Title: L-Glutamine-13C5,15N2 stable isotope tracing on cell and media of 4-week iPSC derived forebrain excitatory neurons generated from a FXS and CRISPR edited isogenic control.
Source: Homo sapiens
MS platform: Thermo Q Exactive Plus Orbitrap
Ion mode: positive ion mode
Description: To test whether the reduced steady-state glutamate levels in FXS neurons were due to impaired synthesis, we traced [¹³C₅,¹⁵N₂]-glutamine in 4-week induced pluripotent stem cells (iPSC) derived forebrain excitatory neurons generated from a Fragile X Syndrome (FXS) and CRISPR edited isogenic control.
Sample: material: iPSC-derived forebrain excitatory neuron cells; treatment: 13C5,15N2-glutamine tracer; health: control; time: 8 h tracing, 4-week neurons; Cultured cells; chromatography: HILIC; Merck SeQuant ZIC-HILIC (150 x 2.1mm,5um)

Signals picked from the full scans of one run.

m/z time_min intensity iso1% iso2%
318.095 6.02 6.7e5 - -
184.072 6.02 4.9e5 - -
109.076 6.02 3.7e5 - -
112.051 6.02 3.2e5 - -
141.102 6.02 2.4e5 - -
155.118 6.02 2.3e5 - -
153.102 6.02 1.7e5 - -
167.093 6.02 1.6e5 - -
523.230 6.02 1.2e5 - -
133.076 6.02 9.9e4 - -
142.098 6.02 8.1e4 - -
108.081 6.02 6.9e4 - -
181.097 6.02 6.6e4 - -
156.150 6.02 6.6e4 - -
167.118 6.02 6.5e4 - -
536.165 6.02 6.4e4 - -
266.075 6.02 6.3e4 - -
112.040 6.02 5.9e4 - -
324.103 6.04 4.1e5 14 -
513.209 6.04 2.5e5 - -
562.203 6.04 1.1e5 - -
543.151 6.04 8.5e4 - -
309.166 6.04 5.5e4 - -
273.052 6.07 1.8e5 - -
299.044 6.07 1.7e5 - -
237.087 6.07 1.1e5 - -
226.071 6.07 8.2e4 - -
340.077 6.07 7.6e4 - -
170.096 6.07 5.3e4 - -
330.118 6.09 1.8e5 - -
159.149 6.09 1.2e5 - -
162.113 6.09 5.4e4 - -
189.114 6.09 5.3e4 - -
120.056 6.09 5.2e4 - -
186.113 6.12 2.4e5 - -
194.081 6.12 6.6e4 - -
346.085 6.12 6.4e4 - -
283.070 6.14 6.0e5 - -
118.123 6.14 8.4e4 - -
494.158 6.14 7.8e4 - -
190.050 6.14 7.4e4 - -
172.170 6.14 6.2e4 - -
228.123 6.14 5.2e4 - -
154.123 6.14 5.1e4 - -
180.113 6.14 4.2e4 - -
323.062 6.16 1.1e5 - -
114.128 6.16 7.9e4 - -
236.149 6.16 7.1e4 - -
70.066 6.19 3.5e5 - -
282.120 6.19 1.7e5 - -
194.067 6.19 7.2e4 - -
264.108 6.19 6.2e4 - -
122.060 6.19 4.5e4 - -
184.133 6.19 4.3e4 - -
128.954 6.21 7.1e5 - -
152.057 6.21 3.5e5 - -
153.054 6.21 9.4e4 - -
180.045 6.21 6.2e4 - -
245.101 6.21 6.0e4 - -
144.928 6.24 1.5e5 - -
405.199 6.24 6.6e4 - -
156.991 6.24 6.3e4 - -
183.092 6.24 5.4e4 - -
84.064 6.24 4.1e4 - -
221.075 6.26 1.2e5 - -
124.041 6.26 1.0e5 - -
339.264 6.26 7.8e4 - -
284.331 6.26 7.6e4 - -
252.164 6.26 6.8e4 - -
212.033 6.26 5.0e4 - -
220.098 6.28 2.3e5 - -
174.039 6.28 2.0e5 - -
202.074 6.28 1.8e5 - -
176.092 6.28 9.7e4 - -
154.087 6.28 9.6e4 - -
238.108 6.28 7.2e4 - -
96.056 6.28 6.7e4 - -
99.067 6.28 6.5e4 - -
95.086 6.28 5.4e4 - -
170.129 6.28 5.3e4 - -
195.113 6.28 4.9e4 - -
81.045 6.31 6.3e5 - -
232.118 6.31 5.9e5 12 -
288.105 6.31 5.7e5 - -
256.119 6.31 3.6e5 - -
289.102 6.31 2.5e5 - -
266.123 6.31 1.9e5 - -
185.165 6.31 1.5e5 - -
180.087 6.31 1.5e5 - -
142.123 6.31 1.1e5 - -
278.101 6.31 1.1e5 - -
220.085 6.31 8.9e4 - -
445.165 6.31 6.8e4 - -
455.185 6.31 6.6e4 - -
194.048 6.31 5.0e4 - -
221.092 6.33 3.2e5 - -
189.123 6.33 2.2e5 - -
190.144 6.33 1.4e5 - -
89.055 6.33 9.8e4 - -
304.079 6.33 7.9e4 - -
